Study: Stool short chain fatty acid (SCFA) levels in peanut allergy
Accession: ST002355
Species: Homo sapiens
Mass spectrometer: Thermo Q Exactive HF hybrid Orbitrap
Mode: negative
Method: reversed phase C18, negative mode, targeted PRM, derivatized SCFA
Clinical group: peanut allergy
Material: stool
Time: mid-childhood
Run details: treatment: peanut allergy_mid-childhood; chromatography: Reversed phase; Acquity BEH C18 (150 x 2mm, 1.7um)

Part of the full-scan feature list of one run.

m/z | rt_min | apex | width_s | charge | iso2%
393.081 | 8.30 | 1.9e4 | 3 | - | -
324.060 | 8.30 | 8.2e3 | 6 | - | -
215.926 | 8.30 | 7.7e3 | 27 | - | -
335.093 | 8.30 | 7.5e3 | 4 | - | -
299.026 | 8.30 | 7.1e3 | 2 | - | -
310.862 | 8.30 | 6.5e3 | 3 | - | -
377.867 | 8.30 | 6.4e3 | 7 | - | -
344.144 | 8.31 | 1.1e4 | 2 | - | -
310.160 | 8.31 | 7.7e3 | 2 | - | -
307.141 | 8.32 | 1.6e4 | 3 | - | -
257.065 | 8.32 | 1.6e4 | 9 | - | -
316.906 | 8.32 | 1.0e4 | 49 | - | -
200.128 | 8.32 | 8.3e3 | 58 | - | -
207.066 | 8.33 | 1.4e4 | 12 | - | -
350.923 | 8.33 | 8.2e3 | 9 | - | -
274.960 | 8.33 | 7.1e3 | 3 | - | -
366.143 | 8.33 | 6.4e3 | 12 | - | -
180.929 | 8.33 | 9.0e3 | 8 | - | -
315.124 | 8.33 | 6.5e3 | 7 | - | -
174.914 | 8.34 | 1.6e4 | 8 | - | -
463.122 | 8.34 | 1.3e4 | 3 | - | -
313.028 | 8.34 | 9.2e3 | 9 | - | -
411.854 | 8.34 | 7.3e3 | 18 | - | -
369.137 | 8.34 | 7.2e3 | 15 | - | -
361.872 | 8.34 | 2.5e4 | 62 | - | -
309.879 | 8.34 | 1.5e4 | 61 | - | -
389.891 | 8.34 | 8.1e3 | 29 | - | -
479.133 | 8.34 | 7.6e3 | 4 | - | -
339.113 | 8.34 | 7.1e3 | 1 | - | -
177.905 | 8.34 | 6.6e3 | 3 | - | -
341.106 | 8.35 | 1.9e4 | 13 | - | -
265.890 | 8.35 | 1.8e4 | 60 | - | -
209.833 | 8.35 | 1.7e4 | 59 | - | -
369.905 | 8.35 | 6.7e3 | 23 | - | -
261.059 | 8.36 | 1.5e4 | 6 | - | -
263.889 | 8.36 | 7.2e3 | 10 | - | -
259.909 | 8.36 | 7.0e3 | 4 | - | -
224.912 | 8.36 | 7.0e3 | 24 | - | -
242.874 | 8.37 | 8.4e3 | 9 | - | -
425.125 | 8.37 | 1.6e4 | 19 | - | -
257.139 | 8.37 | 1.6e4 | 7 | - | -
359.134 | 8.37 | 9.0e3 | 11 | - | -
444.891 | 8.37 | 7.1e3 | 12 | - | -
385.133 | 8.38 | 8.0e3 | 14 | - | -
401.146 | 8.38 | 7.1e3 | 2 | - | -
170.832 | 8.38 | 6.6e3 | 22 | - | -
230.899 | 8.38 | 1.9e4 | 61 | - | -
458.143 | 8.38 | 1.7e4 | 3 | - | -
315.191 | 8.39 | 2.8e4 | 3 | - | -
373.905 | 8.39 | 7.2e3 | 3 | - | -
273.134 | 8.39 | 6.8e3 | 13 | - | -
247.890 | 8.39 | 6.7e3 | 3 | - | -
378.187 | 8.39 | 6.3e3 | 2 | - | -
384.185 | 8.39 | 1.5e4 | 3 | - | -
259.155 | 8.40 | 1.7e4 | 5 | - | -
241.882 | 8.40 | 1.3e4 | 55 | - | -
316.887 | 8.40 | 9.5e3 | 43 | - | -
239.053 | 8.40 | 6.8e3 | 11 | - | -
221.902 | 8.40 | 9.3e3 | 58 | - | -
226.917 | 8.40 | 2.0e4 | 65 | - | -
325.111 | 8.40 | 1.8e4 | 7 | - | -
398.886 | 8.40 | 7.9e3 | 49 | - | -
352.912 | 8.40 | 7.2e3 | 16 | - | -
156.915 | 8.40 | 6.3e3 | 8 | - | -
385.976 | 8.41 | 1.4e4 | 4 | - | -
368.165 | 8.41 | 8.8e3 | 2 | - | -
168.948 | 8.41 | 7.0e3 | 9 | - | -
310.862 | 8.41 | 7.0e3 | 16 | - | -
222.906 | 8.41 | 6.9e3 | 25 | - | -
237.897 | 8.41 | 6.2e3 | 3 | - | -
322.160 | 8.41 | 1.2e4 | 5 | - | -
295.881 | 8.41 | 7.5e3 | 2 | - | -
236.104 | 8.41 | 6.9e3 | 16 | - | -
433.128 | 8.42 | 8.1e3 | 24 | - | -
157.049 | 8.43 | 1.2e4 | 61 | - | -
178.814 | 8.43 | 8.2e3 | 9 | - | -
480.112 | 8.43 | 2.9e4 | 3 | - | -
349.937 | 8.43 | 2.5e4 | 68 | - | -
325.906 | 8.43 | 1.2e4 | 59 | - | -
418.113 | 8.43 | 8.2e3 | 2 | - | -
391.176 | 8.43 | 7.9e3 | 6 | - | -
215.067 | 8.43 | 6.9e3 | 4 | - | -
475.075 | 8.43 | 8.1e3 | 2 | - | -
412.199 | 8.43 | 7.8e3 | 3 | - | -
464.878 | 8.43 | 7.4e3 | 39 | - | -
282.949 | 8.43 | 6.7e3 | 3 | - | -
177.905 | 8.43 | 6.5e3 | 5 | - | -
243.160 | 8.44 | 1.1e4 | 12 | - | -
238.046 | 8.44 | 1.0e4 | 6 | - | -
180.929 | 8.44 | 1.0e4 | 14 | - | -
385.151 | 8.44 | 9.4e3 | 3 | - | -
479.133 | 8.44 | 9.2e3 | 4 | - | -
401.117 | 8.44 | 7.1e3 | 3 | - | -
265.910 | 8.44 | 7.2e3 | 14 | - | -
353.143 | 8.45 | 2.1e4 | 5 | - | -
358.861 | 8.45 | 1.2e4 | 28 | - | -
345.170 | 8.45 | 8.5e3 | 6 | - | -
271.119 | 8.45 | 7.3e3 | 23 | - | -
202.960 | 8.45 | 6.5e3 | 2 | - | -
403.878 | 8.45 | 6.5e3 | 15 | - | -
388.170 | 8.45 | 1.3e4 | 4 | - | -
355.195 | 8.45 | 8.0e3 | 3 | - | -
216.918 | 8.45 | 6.6e3 | 2 | - | -
295.080 | 8.45 | 6.5e3 | 10 | - | -
174.914 | 8.46 | 1.7e4 | 10 | - | -
314.115 | 8.46 | 6.4e3 | 2 | - | -
391.897 | 8.46 | 1.1e4 | 60 | - | -
365.889 | 8.46 | 9.4e3 | 10 | - | -
450.167 | 8.46 | 6.4e3 | 2 | - | -
306.073 | 8.46 | 1.5e4 | 3 | - | -
437.848 | 8.46 | 7.5e3 | 28 | - | -
165.930 | 8.46 | 6.7e3 | 9 | - | -
198.922 | 8.46 | 6.5e3 | 3 | - | -
368.086 | 8.47 | 2.0e4 | 3 | - | -
299.132 | 8.47 | 8.6e3 | 4 | - | -
371.117 | 8.47 | 7.5e3 | 13 | - | -
162.019 | 8.47 | 6.3e3 | 2 | - | -
197.922 | 8.47 | 6.3e3 | 13 | - | -
414.092 | 8.48 | 9.9e3 | 4 | - | -
225.915 | 8.48 | 7.1e3 | 14 | - | -
245.103 | 8.48 | 6.6e3 | 21 | - | -
310.160 | 8.48 | 2.7e4 | 3 | - | -
190.904 | 8.48 | 1.0e4 | 60 | - | -
235.862 | 8.48 | 8.4e3 | 29 | - | -
275.906 | 8.48 | 7.9e3 | 47 | - | -
330.146 | 8.48 | 7.1e3 | 7 | - | -
185.081 | 8.49 | 1.5e4 | 18 | - | -
229.071 | 8.49 | 8.0e3 | 16 | - | -
322.886 | 8.49 | 1.5e4 | 61 | - | -
331.155 | 8.50 | 1.5e4 | 8 | - | -
279.954 | 8.50 | 6.7e3 | 5 | - | -
307.141 | 8.50 | 2.8e4 | 3 | - | -
370.136 | 8.50 | 9.4e3 | 2 | - | -
219.862 | 8.50 | 6.8e3 | 9 | - | -
442.111 | 8.51 | 8.6e3 | 2 | - | -
373.169 | 8.51 | 7.9e3 | 16 | - | -
186.938 | 8.51 | 7.1e3 | 5 | - | -
236.979 | 8.51 | 6.7e3 | 14 | - | -
294.109 | 8.52 | 1.0e4 | 3 | - | -
169.833 | 8.52 | 8.3e3 | 21 | - | -
252.996 | 8.52 | 1.6e4 | 31 | - | -
174.997 | 8.52 | 1.2e4 | 6 | - | -
173.045 | 8.52 | 6.3e3 | 3 | - | -
252.115 | 8.53 | 2.4e4 | 3 | - | -
298.120 | 8.53 | 1.8e4 | 4 | - | -
288.091 | 8.53 | 7.4e3 | 2 | - | -
162.019 | 8.53 | 6.8e3 | 9 | - | -
315.111 | 8.53 | 1.3e4 | 3 | - | -
186.113 | 8.54 | 6.8e3 | 4 | - | -
244.897 | 8.54 | 6.5e3 | 7 | - | -
255.123 | 8.55 | 2.0e4 | 11 | - | -
297.116 | 8.55 | 2.5e4 | 7 | - | -
247.923 | 8.55 | 1.5e4 | 59 | - | -
215.009 | 8.56 | 2.0e4 | 2 | - | -
470.143 | 8.56 | 1.6e4 | 3 | - | -
297.080 | 8.57 | 8.7e3 | 15 | - | -
162.838 | 8.57 | 8.0e3 | 12 | - | -
174.996 | 8.57 | 1.6e4 | 4 | - | -
363.869 | 8.57 | 9.7e3 | 58 | - | -
181.016 | 8.58 | 9.9e3 | 5 | - | -
167.836 | 8.58 | 8.8e3 | 22 | - | -
242.874 | 8.58 | 8.6e3 | 4 | - | -
420.841 | 8.58 | 1.1e4 | 58 | - | -
426.848 | 8.59 | 6.3e3 | 7 | - | -
463.122 | 8.59 | 1.8e4 | 4 | - | -
365.889 | 8.59 | 8.7e3 | 6 | - | -
191.027 | 8.59 | 6.6e3 | 2 | - | -
237.897 | 8.60 | 7.3e3 | 6 | - | -
174.914 | 8.60 | 1.6e4 | 4 | - | -
271.155 | 8.60 | 9.1e3 | 30 | - | -
371.117 | 8.61 | 9.8e3 | 5 | - | -
386.862 | 8.61 | 7.1e3 | 23 | - | -
267.887 | 8.61 | 6.5e3 | 7 | - | -
447.143 | 8.61 | 6.2e3 | 3 | - | -
290.039 | 8.62 | 7.0e3 | 2 | - | -
183.027 | 8.62 | 6.3e3 | 2 | - | -
235.990 | 8.63 | 8.3e3 | 42 | - | -
203.056 | 8.63 | 7.0e3 | 3 | - | -
187.941 | 8.63 | 6.8e3 | 13 | - | -
175.060 | 8.63 | 6.8e3 | 15 | - | -
186.938 | 8.63 | 6.7e3 | 5 | - | -
353.143 | 8.64 | 2.0e4 | 8 | - | -
447.221 | 8.64 | 1.8e4 | 14 | - | -
426.083 | 8.64 | 1.8e4 | 4 | - | -
172.097 | 8.64 | 1.5e4 | 62 | - | -
269.056 | 8.64 | 1.2e4 | 14 | - | -
385.133 | 8.64 | 6.9e3 | 24 | - | -
337.889 | 8.64 | 6.8e3 | 30 | - | -
324.942 | 8.64 | 6.7e3 | 8 | - | -
165.930 | 8.64 | 6.5e3 | 12 | - | -
477.075 | 8.64 | 6.2e3 | 2 | - | -
483.996 | 8.64 | 2.1e4 | 4 | - | -
487.002 | 8.64 | 1.8e4 | 3 | - | -
485.994 | 8.64 | 1.4e4 | 4 | - | -
219.923 | 8.64 | 9.8e3 | 5 | - | -
283.085 | 8.64 | 9.5e3 | 59 | - | -
299.132 | 8.64 | 7.1e3 | 6 | - | -
207.975 | 8.64 | 6.3e3 | 2 | - | -
373.155 | 8.65 | 2.9e4 | 3 | 1 | -
167.107 | 8.65 | 2.2e4 | 16 | - | -
347.072 | 8.65 | 2.2e4 | 16 | - | -
378.147 | 8.65 | 1.4e4 | 3 | - | -
409.130 | 8.65 | 1.0e4 | 10 | - | -
373.090 | 8.65 | 9.3e3 | 2 | - | -
178.814 | 8.65 | 8.6e3 | 28 | - | -
348.133 | 8.65 | 7.6e3 | 2 | - | -
237.897 | 8.65 | 7.5e3 | 4 | - | -
485.004 | 8.65 | 2.6e4 | 3 | - | -
346.136 | 8.65 | 2.3e4 | 3 | - | -
491.070 | 8.65 | 2.0e4 | 3 | - | -
485.083 | 8.65 | 1.8e4 | 3 | - | -
472.083 | 8.65 | 1.7e4 | 2 | - | -
362.875 | 8.65 | 1.2e4 | 37 | - | -
309.870 | 8.65 | 8.3e3 | 8 | - | -
176.816 | 8.65 | 7.3e3 | 6 | - | -
155.873 | 8.65 | 7.3e3 | 2 | - | -
169.050 | 8.65 | 6.3e3 | 4 | - | -
485.073 | 8.66 | 1.1e4 | 3 | - | -
390.113 | 8.66 | 9.7e3 | 3 | - | -
301.918 | 8.66 | 1.3e4 | 59 | - | -
214.144 | 8.66 | 6.9e3 | 2 | - | -
342.146 | 8.66 | 1.6e4 | 10 | - | -
209.012 | 8.66 | 7.1e3 | 6 | - | -
174.915 | 8.67 | 1.1e4 | 4 | - | -
241.132 | 8.67 | 8.9e3 | 3 | - | -
224.912 | 8.67 | 6.7e3 | 8 | - | -
343.139 | 8.67 | 6.3e3 | 6 | - | -
162.019 | 8.67 | 6.3e3 | 6 | - | -
215.009 | 8.68 | 1.5e4 | 2 | - | -
180.929 | 8.68 | 9.0e3 | 6 | - | -
258.106 | 8.68 | 7.3e3 | 16 | - | -
243.160 | 8.68 | 7.0e3 | 4 | - | -
219.862 | 8.68 | 6.4e3 | 2 | - | -
164.045 | 8.68 | 7.3e3 | 48 | - | -
247.074 | 8.69 | 1.5e4 | 15 | - | -
283.101 | 8.69 | 9.9e3 | 9 | - | -
307.890 | 8.69 | 9.5e3 | 59 | - | -
310.862 | 8.69 | 7.5e3 | 23 | - | -
267.887 | 8.69 | 6.4e3 | 6 | - | -
397.130 | 8.69 | 8.7e3 | 4 | - | -
403.878 | 8.69 | 6.9e3 | 14 | - | -
365.889 | 8.70 | 7.8e3 | 6 | - | -
439.141 | 8.70 | 7.5e3 | 10 | - | -
153.867 | 8.70 | 7.0e3 | 29 | - | -
228.994 | 8.70 | 6.7e3 | 9 | - | -
181.015 | 8.70 | 1.0e4 | 38 | - | -
267.848 | 8.71 | 1.3e4 | 59 | - | -
162.838 | 8.71 | 7.9e3 | 19 | - | -
371.190 | 8.71 | 6.4e3 | 3 | - | -
269.139 | 8.71 | 7.7e3 | 18 | - | -
198.092 | 8.72 | 2.0e4 | 3 | - | -
377.867 | 8.72 | 7.7e3 | 35 | - | -
259.909 | 8.72 | 6.5e3 | 6 | - | -
373.150 | 8.73 | 1.4e4 | 7 | - | -
174.915 | 8.73 | 1.4e4 | 4 | - | -
437.848 | 8.73 | 6.6e3 | 5 | - | -
170.832 | 8.73 | 6.4e3 | 12 | - | -
201.076 | 8.74 | 6.7e3 | 15 | - | -
425.161 | 8.75 | 1.9e4 | 7 | - | -
459.884 | 8.75 | 7.9e3 | 4 | - | -
248.887 | 8.75 | 7.7e3 | 6 | - | -
244.985 | 8.75 | 7.1e3 | 29 | - | -
244.888 | 8.75 | 7.1e3 | 17 | - | -
361.202 | 8.75 | 7.7e3 | 3 | - | -
312.885 | 8.75 | 6.5e3 | 5 | - | -
174.915 | 8.76 | 1.2e4 | 2 | - | -
356.111 | 8.76 | 7.3e3 | 1 | - | -
265.910 | 8.76 | 7.0e3 | 17 | - | -
244.897 | 8.77 | 6.9e3 | 11 | - | -
219.862 | 8.77 | 6.5e3 | 5 | - | -
216.898 | 8.77 | 6.3e3 | 3 | - | -
309.870 | 8.77 | 7.1e3 | 22 | - | -
187.060 | 8.77 | 7.0e3 | 24 | - | -
288.914 | 8.77 | 6.9e3 | 33 | - | -
409.043 | 8.77 | 6.6e3 | 3 | - | -
320.871 | 8.77 | 6.4e3 | 4 | - | -
345.901 | 8.78 | 9.7e3 | 58 | - | -
200.997 | 8.79 | 7.4e3 | 3 | - | -
185.042 | 8.79 | 7.0e3 | 10 | - | -
174.913 | 8.79 | 1.6e4 | 6 | - | -
351.192 | 8.79 | 1.1e4 | 2 | - | -
341.055 | 8.79 | 9.9e3 | 16 | - | -
218.970 | 8.79 | 7.4e3 | 36 | - | -
249.934 | 8.79 | 7.4e3 | 32 | - | -
388.109 | 8.79 | 6.4e3 | 3 | - | -
365.889 | 8.80 | 8.1e3 | 3 | - | -
199.899 | 8.81 | 1.3e4 | 24 | - | -
345.170 | 8.81 | 9.4e3 | 5 | - | -
271.155 | 8.81 | 9.2e3 | 6 | - | -
203.056 | 8.81 | 7.2e3 | 5 | - | -
247.890 | 8.81 | 6.3e3 | 31 | - | -
233.966 | 8.82 | 7.2e3 | 2 | - | -
267.873 | 8.82 | 1.1e4 | 3 | - | -
424.911 | 8.82 | 6.7e3 | 10 | - | -
455.095 | 8.83 | 9.5e3 | 3 | - | -
167.974 | 8.83 | 7.4e3 | 2 | - | -
477.190 | 8.83 | 1.1e4 | 3 | - | -
349.109 | 8.83 | 1.3e4 | 6 | - | -
224.912 | 8.83 | 7.5e3 | 18 | - | -
358.141 | 8.84 | 2.6e4 | 8 | - | -
213.113 | 8.84 | 1.0e4 | 28 | - | -
273.134 | 8.84 | 8.1e3 | 40 | - | -
390.874 | 8.84 | 1.0e4 | 58 | - | -
416.229 | 8.84 | 9.9e3 | 3 | - | -
245.103 | 8.84 | 7.4e3 | 12 | - | -
307.119 | 8.84 | 7.2e3 | 3 | - | -
458.179 | 8.84 | 6.6e3 | 2 | - | -
165.930 | 8.84 | 6.5e3 | 19 | - | -
425.125 | 8.85 | 1.5e4 | 6 | - | -
365.889 | 8.85 | 8.0e3 | 21 | - | -
371.189 | 8.85 | 6.7e3 | 3 | - | -
359.133 | 8.85 | 6.7e3 | 3 | - | -
459.884 | 8.85 | 6.5e3 | 6 | - | -
257.139 | 8.85 | 2.2e4 | 8 | - | -
197.922 | 8.85 | 6.8e3 | 11 | - | -
320.890 | 8.86 | 1.8e4 | 54 | - | -
227.128 | 8.86 | 1.2e4 | 9 | - | -
154.995 | 8.86 | 8.2e3 | 58 | - | -
392.869 | 8.87 | 7.8e3 | 34 | - | -
263.889 | 8.87 | 7.0e3 | 20 | - | -
327.110 | 8.88 | 6.8e3 | 2 | - | -
237.897 | 8.88 | 6.8e3 | 28 | - | -
202.960 | 8.88 | 6.5e3 | 5 | - | -
167.836 | 8.88 | 8.9e3 | 33 | - | -
228.994 | 8.88 | 7.4e3 | 13 | - | -
201.076 | 8.88 | 6.6e3 | 7 | - | -
159.102 | 8.89 | 1.8e4 | 15 | - | -
244.897 | 8.89 | 6.4e3 | 5 | - | -
169.833 | 8.90 | 8.1e3 | 15 | - | -
322.141 | 8.90 | 8.8e3 | 3 | - | -
303.073 | 8.90 | 8.3e3 | 2 | - | -
217.163 | 8.90 | 6.9e3 | 2 | - | -
449.123 | 8.90 | 6.3e3 | 4 | - | -
381.135 | 8.91 | 2.6e4 | 7 | - | -
356.941 | 8.91 | 6.5e3 | 2 | - | -
285.125 | 8.91 | 1.1e4 | 3 | - | -
222.906 | 8.92 | 7.0e3 | 6 | - | -
170.832 | 8.92 | 6.3e3 | 6 | - | -
214.144 | 8.92 | 6.3e3 | 8 | - | -
174.914 | 8.92 | 1.6e4 | 6 | - | -
180.929 | 8.92 | 9.7e3 | 16 | - | -
257.175 | 8.92 | 9.1e3 | 4 | - | -
437.848 | 8.92 | 6.6e3 | 23 | - | -
259.909 | 8.92 | 6.6e3 | 11 | - | -
261.851 | 8.93 | 1.5e4 | 59 | - | -
464.117 | 8.93 | 3.2e4 | 3 | 1 | -
381.153 | 8.93 | 6.3e3 | 6 | - | -
437.098 | 8.94 | 3.3e4 | 3 | 1 | 41
377.218 | 8.94 | 6.8e3 | 13 | - | -
361.202 | 8.94 | 1.0e4 | 3 | - | -
469.108 | 8.94 | 9.6e3 | 3 | - | -
313.111 | 8.95 | 2.7e4 | 5 | - | -
352.853 | 8.95 | 2.0e4 | 60 | - | -
425.161 | 8.95 | 1.7e4 | 6 | - | -
228.095 | 8.95 | 7.0e3 | 29 | - | -
371.117 | 8.95 | 1.6e4 | 4 | - | -
324.942 | 8.95 | 7.7e3 | 2 | - | -
386.862 | 8.95 | 6.8e3 | 20 | - | -
262.911 | 8.96 | 3.0e4 | 61 | - | -
305.098 | 8.96 | 1.4e4 | 5 | - | -
218.970 | 8.96 | 7.8e3 | 10 | - | -
254.905 | 8.96 | 7.1e3 | 30 | - | -
403.878 | 8.96 | 6.3e3 | 3 | - | -
294.985 | 8.97 | 9.7e3 | 57 | - | -
447.127 | 8.97 | 6.6e3 | 3 | - | -
402.089 | 8.97 | 1.9e4 | 3 | - | -
267.112 | 8.97 | 1.5e4 | 3 | - | -
324.073 | 8.97 | 8.4e3 | 3 | - | -
369.905 | 8.97 | 7.5e3 | 31 | - | -
377.867 | 8.97 | 6.5e3 | 3 | - | -
363.005 | 8.98 | 2.0e4 | 4 | - | -
265.851 | 8.98 | 1.9e4 | 61 | - | -
365.003 | 8.98 | 1.4e4 | 4 | - | -
411.037 | 8.98 | 9.7e3 | 3 | - | -
396.072 | 8.98 | 8.9e3 | 3 | - | -
458.861 | 8.98 | 7.3e3 | 3 | - | -
352.912 | 8.98 | 6.9e3 | 5 | - | -
314.168 | 8.98 | 6.4e3 | 12 | - | -
259.155 | 8.98 | 9.0e3 | 7 | - | -
295.881 | 8.98 | 6.7e3 | 7 | - | -
344.144 | 8.99 | 3.1e4 | 3 | - | -
273.171 | 8.99 | 8.8e3 | 4 | - | -
314.924 | 8.99 | 7.6e3 | 53 | - | -
271.155 | 8.99 | 6.6e3 | 6 | - | -
244.888 | 8.99 | 6.4e3 | 5 | - | -
180.029 | 8.99 | 1.3e4 | 9 | - | -
385.133 | 8.99 | 7.9e3 | 5 | - | -
193.931 | 8.99 | 6.4e3 | 5 | - | -
341.125 | 9.00 | 2.8e4 | 3 | 1 | -
180.930 | 9.00 | 1.0e4 | 6 | - | -
387.876 | 9.00 | 6.3e3 | 29 | - | -
244.897 | 9.00 | 6.3e3 | 9 | - | -
411.854 | 9.00 | 6.3e3 | 4 | - | -
369.174 | 9.01 | 6.5e3 | 11 | - | -
431.132 | 9.01 | 9.6e3 | 3 | - | -
268.076 | 9.01 | 8.2e3 | 3 | - | -
288.914 | 9.01 | 7.7e3 | 13 | - | -
373.132 | 9.01 | 6.9e3 | 4 | - | -
477.118 | 9.01 | 6.4e3 | 4 | - | -
409.130 | 9.01 | 2.3e4 | 5 | - | -
